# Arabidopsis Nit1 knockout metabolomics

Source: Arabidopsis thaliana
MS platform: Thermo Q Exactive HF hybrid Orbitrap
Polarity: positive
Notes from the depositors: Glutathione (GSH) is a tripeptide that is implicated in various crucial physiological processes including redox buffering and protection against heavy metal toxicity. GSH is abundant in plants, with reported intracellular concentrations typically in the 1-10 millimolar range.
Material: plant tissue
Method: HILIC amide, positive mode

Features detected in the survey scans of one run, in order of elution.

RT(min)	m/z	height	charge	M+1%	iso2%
8.45	187.1079	4.2e6	-	-	-
8.45	192.0868	4.1e6	-	-	-
8.45	74.0713	1.4e6	-	-	-
8.45	278.1171	1.4e6	-	-	-
8.45	180.0690	5.7e6	-	-	-
8.47	402.2481	3.6e6	-	-	-
8.47	296.0661	4.7e6	-	-	-
8.47	280.0926	3.7e6	-	-	-
8.48	259.2550	5.6e6	-	-	-
8.48	256.9728	5.4e6	-	-	-
8.48	184.0735	5.0e6	-	-	-
8.48	253.1217	2.6e6	-	-	-
8.48	263.2478	2.6e6	-	-	-
8.48	64.7769	2.6e6	-	-	-
8.48	263.2555	1.8e6	-	-	-
8.48	64.7780	1.7e6	-	-	-
8.48	128.8009	1.7e6	-	-	-
8.48	130.4587	1.5e6	-	-	-
8.48	455.1918	1.4e6	-	-	-
8.48	125.0004	6.4e6	-	-	-
8.48	147.0434	5.8e6	-	-	-
8.48	98.9844	3.4e6	-	-	-
8.48	253.1140	1.9e6	-	-	-
8.49	130.0439	8.4e6	-	-	-
8.49	130.0223	2.7e6	-	-	-
8.50	144.9205	3.0e6	-	-	-
8.50	128.2569	1.4e6	-	-	-
8.51	247.0580	9.2e6	-	-	-
8.51	393.1271	9.5e6	-	-	-
8.51	131.0472	4.9e6	-	-	-
8.52	171.0765	9.5e6	-	-	-
8.52	293.1459	8.6e6	-	-	-
8.52	135.0814	7.3e6	-	-	-
8.52	149.2793	3.9e6	-	-	-
8.52	360.1419	2.6e6	-	-	-
8.52	185.0324	1.9e6	-	-	-
8.52	169.0585	3.9e6	-	-	-
8.52	146.5875	3.4e6	-	-	-
8.52	593.4157	1.7e6	-	-	-
8.52	102.0744	1.7e6	-	-	-
8.53	102.0551	8.3e6	-	-	-
8.53	344.0915	7.3e6	1	22	-
8.53	485.1621	4.4e6	-	-	-
8.53	129.0660	3.6e6	-	-	-
8.53	258.1399	2.0e6	-	-	-
8.53	131.8802	1.6e6	-	-	-
8.54	356.1192	4.0e6	-	-	-
8.54	144.9220	3.9e6	-	-	-
8.54	129.6434	1.3e6	-	-	-
8.54	339.0922	1.2e6	-	-	-
8.54	278.1170	4.2e6	-	-	-
8.54	147.5679	3.1e6	-	-	-
8.56	323.1311	5.2e6	-	-	-
8.56	353.1170	3.0e6	-	-	-
8.56	102.1278	1.1e6	-	-	-
8.56	258.2177	4.6e6	-	-	-
8.56	178.0590	2.6e6	-	-	-
8.56	74.0238	2.0e6	-	-	-
8.56	147.0616	1.5e6	-	-	-
8.57	230.1866	1.5e6	-	-	-
8.57	212.1760	1.3e6	-	-	-
8.58	219.0978	7.1e6	1	12	-
8.58	244.1295	4.1e6	-	-	-
8.58	280.1393	2.6e6	-	-	-
8.58	261.1084	1.2e6	-	-	-
8.59	158.0271	7.1e6	-	-	-
8.59	346.1251	2.7e6	-	-	-
8.59	375.0989	1.3e6	-	-	-
8.59	256.1296	3.2e6	-	-	-
8.59	83.0604	1.7e6	-	-	-
8.59	221.1135	1.1e6	-	-	-
8.60	305.1347	7.3e6	1	15	-
8.60	288.1417	2.5e6	-	-	-
8.60	120.0656	2.2e6	-	-	-
8.60	271.1515	2.2e6	-	-	-
8.60	286.2128	1.6e6	-	-	-
8.60	360.1507	1.4e6	-	-	-
8.60	232.1196	1.2e6	-	-	-
8.61	439.1319	1.6e6	-	-	-
8.62	265.1033	3.8e6	-	-	-
8.62	199.0440	3.5e6	-	-	-
8.62	142.0977	2.6e6	-	-	-
8.62	276.1855	2.5e6	-	-	-
8.62	215.0179	2.5e6	-	-	-
8.62	138.5965	2.4e6	-	-	-
8.62	76.0394	2.0e6	-	-	-
8.62	242.1866	1.9e6	-	-	-
8.62	230.1139	1.3e6	-	-	-
8.62	131.1292	1.3e6	-	-	-
8.62	293.1347	1.1e6	-	-	-
8.62	309.1157	5.2e6	-	-	-
8.62	278.1171	2.0e6	-	-	-
8.62	202.1262	1.7e6	-	-	-
8.62	264.1082	1.3e6	-	-	-
8.62	626.2664	1.1e6	-	-	-
8.63	99.0078	1.2e6	-	-	-
8.64	150.0762	5.5e6	-	-	-
8.64	131.2067	1.6e6	-	-	-
8.64	383.1454	1.2e6	-	-	-
8.64	70.0289	8.2e6	-	-	-
8.64	499.1353	7.7e6	1	19	-
8.64	155.0427	4.2e6	-	-	-
8.64	171.0167	2.7e6	-	-	-
8.64	157.0608	2.0e6	-	-	-
8.64	360.1403	2.0e6	-	-	-
8.64	88.0524	1.1e6	-	-	-
8.65	98.0238	5.4e6	-	-	-
8.65	132.6381	2.6e6	-	-	-
8.65	134.9551	2.5e6	-	-	-
8.65	475.1776	2.3e6	-	-	-
8.65	133.4855	2.1e6	-	-	-
8.66	131.2049	2.7e6	-	-	-
8.66	134.9569	2.1e6	-	-	-
8.66	421.1024	1.6e6	-	-	-
8.66	132.6408	2.4e6	-	-	-
8.66	133.4830	2.4e6	-	-	-
8.67	163.0714	3.6e6	-	-	-
8.67	148.5557	1.6e6	-	-	-
8.68	153.0919	1.8e6	-	-	-
8.68	280.1143	1.5e6	-	-	-
8.68	175.1080	1.4e6	-	-	-
8.68	626.2127	1.2e6	-	-	-
8.68	149.0576	6.8e6	-	-	-
8.68	385.1292	5.3e6	-	-	-
8.68	282.1187	4.4e6	-	-	-
8.68	131.0341	3.6e6	-	-	-
8.68	279.1013	3.5e6	-	-	-
8.68	171.0764	3.1e6	-	-	-
8.68	425.2035	2.9e6	1	14	-
8.68	352.1177	2.9e6	-	-	-
8.68	85.0285	2.7e6	-	-	-
8.68	145.8851	2.3e6	-	-	-
8.68	87.0633	2.2e6	-	-	-
8.68	131.0472	2.0e6	-	-	-
8.68	147.5652	1.9e6	-	-	-
8.68	148.5588	1.8e6	-	-	-
8.68	293.1168	1.6e6	-	-	-
8.68	150.0730	1.6e6	-	-	-
8.68	105.0739	1.3e6	-	-	-
8.69	162.0762	9.4e6	-	-	-
8.69	124.0395	8.8e6	-	-	-
8.69	133.0685	5.2e6	-	-	-
8.69	218.1138	3.5e6	-	-	-
8.69	145.8834	2.5e6	-	-	-
8.69	150.2857	2.4e6	-	-	-
8.69	322.1434	1.9e6	-	-	-
8.69	264.1081	1.4e6	-	-	-
8.69	147.5679	1.1e6	-	-	-
8.70	220.0819	6.0e6	-	-	-
8.70	180.0868	3.8e6	-	-	-
8.70	228.1711	3.7e6	-	-	-
8.70	305.1349	2.6e6	-	-	-
8.70	293.1347	1.6e6	-	-	-
8.70	277.1032	1.4e6	-	-	-
8.71	116.0707	7.3e6	-	-	-
8.71	115.0867	4.4e6	-	-	-
8.71	172.1447	3.8e6	-	-	-
8.71	114.0551	2.9e6	-	-	-
8.71	256.1295	2.7e6	-	-	-
8.71	368.7342	1.6e6	-	-	-
8.71	158.0927	1.6e6	-	-	-
8.71	302.1352	1.1e6	-	-	-
8.71	177.1002	7.2e6	-	-	-
8.71	280.0852	7.1e6	-	-	-
8.71	229.1297	5.1e6	1	6	-
8.71	133.0972	2.7e6	-	-	-
8.71	218.0662	2.3e6	-	-	-
8.71	130.0976	1.9e6	-	-	-
8.71	160.0739	1.9e6	-	-	-
8.71	185.1649	1.7e6	-	-	-
8.73	214.0591	7.6e6	1	4	5
8.73	321.1771	5.3e6	1	8	-
8.73	142.0977	2.0e6	-	-	-
8.73	114.0744	1.2e6	-	-	-
8.73	232.2022	5.9e6	1	16	-
8.73	198.0850	4.3e6	-	-	-
8.73	132.0479	1.9e6	-	-	-
8.73	296.1345	1.3e6	-	-	-
8.73	147.1494	1.3e6	-	-	-
8.73	247.1767	1.3e6	-	-	-
8.73	373.1827	1.2e6	-	-	-
8.73	261.1560	1.1e6	-	-	-
8.74	280.1437	3.3e6	2	29	-
8.75	232.1198	1.1e6	-	-	-
8.75	171.1493	9.7e6	1	13	-
8.75	301.1696	6.3e6	1	14	4
8.75	202.1664	5.0e6	1	4	-
8.75	189.1732	4.1e6	-	-	-
8.75	275.1716	2.6e6	-	-	-
8.75	176.1139	2.1e6	-	-	-
8.75	391.1592	2.0e6	-	-	-
8.75	315.1012	1.8e6	-	-	-
8.75	456.1629	1.3e6	-	-	-
8.75	230.1137	1.3e6	-	-	-
8.76	102.0551	4.6e6	-	-	-
8.76	164.0919	3.5e6	-	-	-
8.76	431.1193	2.2e6	-	-	-
8.76	277.1397	2.1e6	-	-	-
8.76	198.0528	1.3e6	-	-	-
8.77	118.0864	2.7e6	-	-	-
8.77	74.0965	2.3e6	-	-	-
8.77	198.0971	1.7e6	-	-	-
8.77	389.1557	1.4e6	-	-	-
8.77	254.0192	1.1e6	-	-	-
8.77	88.0758	6.8e6	-	-	-
8.77	309.1296	4.5e6	-	-	-
8.77	252.1080	3.6e6	-	-	-
8.77	124.0871	3.0e6	-	-	-
8.77	221.1134	2.7e6	-	-	-
8.77	246.0611	2.7e6	-	-	-
8.77	234.0975	2.0e6	-	-	-
8.77	197.1731	1.9e6	-	-	-
8.77	425.1165	1.3e6	-	-	-
8.77	238.0453	1.2e6	-	-	-
8.78	72.0808	4.9e6	-	-	-
8.78	204.1477	2.2e6	-	-	-
8.78	129.0370	1.3e6	-	-	-
8.78	102.1278	1.1e6	-	-	-
8.79	388.2323	1.7e6	-	-	-
8.80	97.0761	6.2e6	-	-	-
8.80	84.0445	5.7e6	-	-	-
8.80	132.9834	5.5e6	-	-	-
8.80	476.3075	1.7e6	-	-	-
8.81	129.3130	5.8e6	-	-	-
8.81	115.0997	4.3e6	-	-	-
8.81	129.8764	1.4e6	-	-	-
8.81	615.2418	5.0e6	1	36	11
8.81	73.0637	1.9e6	-	-	-
8.82	577.4686	1.5e6	-	-	-
8.83	524.5216	7.1e6	-	-	-
8.83	131.5428	5.0e6	-	-	-
8.83	130.7166	4.9e6	-	-	-
8.83	133.1293	3.8e6	-	-	-
8.83	360.1504	3.6e6	-	-	-
8.83	189.1731	3.5e6	-	-	-
8.83	130.3191	1.2e6	-	-	-
8.83	129.3145	5.1e6	-	-	-
8.83	73.0842	1.5e6	-	-	-
8.84	132.9815	3.9e6	-	-	-
8.84	130.7183	3.3e6	-	-	-
8.84	114.0374	3.3e6	-	-	-
8.84	153.1114	1.6e6	-	-	-
8.84	433.2649	1.6e6	-	-	-
8.84	288.1292	1.3e6	-	-	-
8.85	246.0612	3.1e6	-	-	-
8.85	333.2724	9.4e6	-	-	-
8.85	131.1430	3.7e6	-	-	-
8.85	131.5444	3.0e6	-	-	-
8.85	204.1477	2.3e6	-	-	-
8.86	131.1033	5.0e6	-	-	-
8.86	173.0211	2.9e6	-	-	-
8.87	162.0763	4.0e6	-	-	-
8.87	131.1572	6.5e6	-	-	-
8.87	98.9843	1.8e6	-	-	-
8.87	232.1199	1.3e6	-	-	-
8.87	394.1285	1.2e6	-	-	-
8.88	297.2280	3.4e6	-	-	-
8.88	261.2514	2.6e6	-	-	-
8.88	114.1073	2.0e6	-	-	-
8.88	248.2083	1.8e6	-	-	-
8.88	217.0822	1.3e6	-	-	-
8.88	180.0320	1.1e6	-	-	-
8.88	131.1412	1.8e6	-	-	-
8.89	348.0708	8.8e6	1	13	-
8.89	180.0868	4.0e6	-	-	-
8.91	202.1916	8.7e6	1	11	-
8.91	328.2111	1.1e6	-	-	-
8.92	158.0272	5.3e6	-	-	-
8.92	141.0005	1.9e6	-	-	-
8.92	132.0478	1.7e6	-	-	-
8.92	336.0961	1.4e6	-	-	-
8.92	287.1354	1.4e6	-	-	-
8.92	216.0857	5.2e6	-	-	-
8.93	301.1147	2.9e6	-	-	-
8.93	289.1510	2.6e6	1	8	-
8.93	172.0718	1.8e6	-	-	-
8.93	260.0993	1.2e6	-	-	-
8.93	151.6256	1.1e6	-	-	-
8.94	337.1245	7.6e6	-	-	-
8.94	170.0926	4.2e6	-	-	-
8.94	161.1398	3.7e6	-	-	-
8.94	244.2023	2.5e6	1	17	-
8.94	277.1873	2.3e6	-	-	-
8.94	74.0965	2.1e6	-	-	-
8.94	118.0652	2.1e6	-	-	-
8.94	183.0865	1.2e6	-	-	-
8.94	129.0370	1.2e6	-	-	-
8.94	88.0758	6.9e6	1	5	-
8.94	353.1559	1.5e6	-	-	-
8.94	148.0798	1.4e6	-	-	-
8.94	206.0119	1.2e6	-	-	-
8.95	204.1478	3.5e6	-	-	-
8.95	615.1755	1.9e6	-	-	-
8.95	77.0211	1.5e6	-	-	-
8.96	286.1136	2.4e6	1	14	-
8.96	330.0735	1.4e6	-	-	-
8.96	273.1194	1.1e6	-	-	-
8.97	198.0891	4.4e6	-	-	-
8.97	156.0422	1.8e6	-	-	-
8.97	218.1138	1.3e6	-	-	-
8.97	288.0653	1.2e6	-	-	-
8.97	212.1049	7.0e6	-	-	-
8.97	170.0578	5.8e6	1	3	-
8.97	251.0699	3.6e6	-	-	-
8.97	187.1443	2.5e6	-	-	-
8.97	325.0436	2.5e6	-	-	-
8.97	118.0864	2.3e6	-	-	-
8.98	100.0758	8.1e6	-	-	-
8.98	231.0978	3.6e6	-	-	-
8.99	491.1576	2.8e6	1	15	-
8.99	171.1494	1.2e6	-	-	-
8.99	353.1241	5.2e6	1	9	-
8.99	314.1954	4.0e6	1	12	-
8.99	339.1085	3.5e6	-	-	-
8.99	116.0707	3.3e6	-	-	-
8.99	381.1554	2.2e6	-	-	-
8.99	181.0583	1.3e6	-	-	-
9.01	289.1510	2.9e6	-	-	-
9.01	61.0219	1.5e6	-	-	-
9.01	245.0901	1.3e6	-	-	-
9.01	146.0813	1.2e6	-	-	-
9.02	187.0712	5.2e6	-	-	-
9.02	184.0914	1.7e6	-	-	-
9.02	427.1591	1.3e6	-	-	-
9.03	206.0552	2.6e6	-	-	-
9.03	199.1888	1.3e6	-	-	-
9.03	184.0613	5.4e6	-	-	-
9.03	222.0294	2.8e6	-	-	-
9.03	194.1542	1.3e6	-	-	-
9.04	550.2061	5.0e6	1	13	-
9.05	206.1522	7.1e6	2	20	-
9.05	492.1957	3.8e6	-	-	-
9.05	91.7829	3.0e6	-	-	-
9.05	91.7847	2.0e6	-	-	-
9.05	385.2561	1.8e6	-	-	-
9.05	402.2365	1.8e6	-	-	-
9.06	199.1316	6.5e6	2	22	-
9.06	233.1611	6.3e6	-	-	-
9.06	104.1071	1.8e6	-	-	-
9.06	287.1826	1.2e6	-	-	-
9.06	124.9999	5.6e6	-	-	-
9.06	185.0709	5.2e6	-	-	-
9.06	86.0965	3.1e6	-	-	-
9.06	184.7598	2.2e6	-	-	-
9.07	91.0583	4.3e6	-	-	-
9.07	183.3901	2.7e6	-	-	-
9.07	119.0532	2.6e6	-	-	-
9.07	187.1614	2.4e6	-	-	-
9.07	181.0609	2.3e6	-	-	-
9.08	136.0574	3.4e6	-	-	-
9.08	184.7632	2.7e6	-	-	-
9.08	70.0289	1.4e6	-	-	-
9.08	323.1089	2.8e6	-	-	-
9.08	346.1727	1.9e6	-	-	-
9.08	261.0544	1.8e6	-	-	-
9.08	204.0869	1.3e6	-	-	-
9.08	425.1767	1.1e6	-	-	-
9.09	219.0978	3.5e6	-	-	-
9.09	252.1080	1.3e6	-	-	-
9.09	279.1013	1.1e6	-	-	-
9.10	98.9843	8.1e6	-	-	-
9.10	233.6550	2.1e6	-	-	-
9.10	242.0775	1.8e6	-	-	-
9.10	166.0712	1.7e6	-	-	-
9.10	168.9899	1.3e6	-	-	-
9.10	162.0761	1.6e6	-	-	-
9.11	180.0868	1.6e6	-	-	-
9.11	305.1460	1.5e6	-	-	-
9.12	304.1507	8.2e6	1	12	-
9.12	66.0684	5.6e6	-	-	-
9.12	359.2283	2.9e6	-	-	-
9.12	60.0559	2.5e6	-	-	-
9.12	260.1974	2.3e6	-	-	-
9.12	129.3137	1.7e6	-	-	-
9.12	132.9827	1.5e6	-	-	-
9.12	321.1296	9.5e6	1	16	-
9.12	72.0809	7.9e6	-	-	-
9.12	163.0714	3.7e6	-	-	-
9.12	97.0762	2.1e6	-	-	-
9.13	273.1084	7.1e6	-	-	-
9.13	142.0266	5.5e6	-	-	-
9.13	77.2806	5.3e6	-	-	-
9.13	172.1208	3.7e6	2	24	-
9.13	343.2343	3.6e6	-	-	-
9.13	77.2820	3.3e6	-	-	-
9.13	226.6471	1.5e6	-	-	-
9.13	225.0871	1.2e6	-	-	-
9.13	279.0649	1.1e6	-	-	-
9.13	321.1773	2.5e6	-	-	-
9.13	258.1453	2.1e6	-	-	-
9.13	174.1603	1.6e6	-	-	-
9.14	184.0865	1.2e6	-	-	-
9.15	358.2106	2.4e6	-	-	-
9.15	176.1414	2.3e6	-	-	-
9.15	100.0758	6.5e6	-	-	-
9.15	190.1319	4.3e6	-	-	-
9.16	128.0707	7.0e6	-	-	-
9.16	252.1080	5.2e6	-	-	-
9.16	372.2011	2.5e6	-	-	-
9.16	270.1007	1.4e6	-	-	-
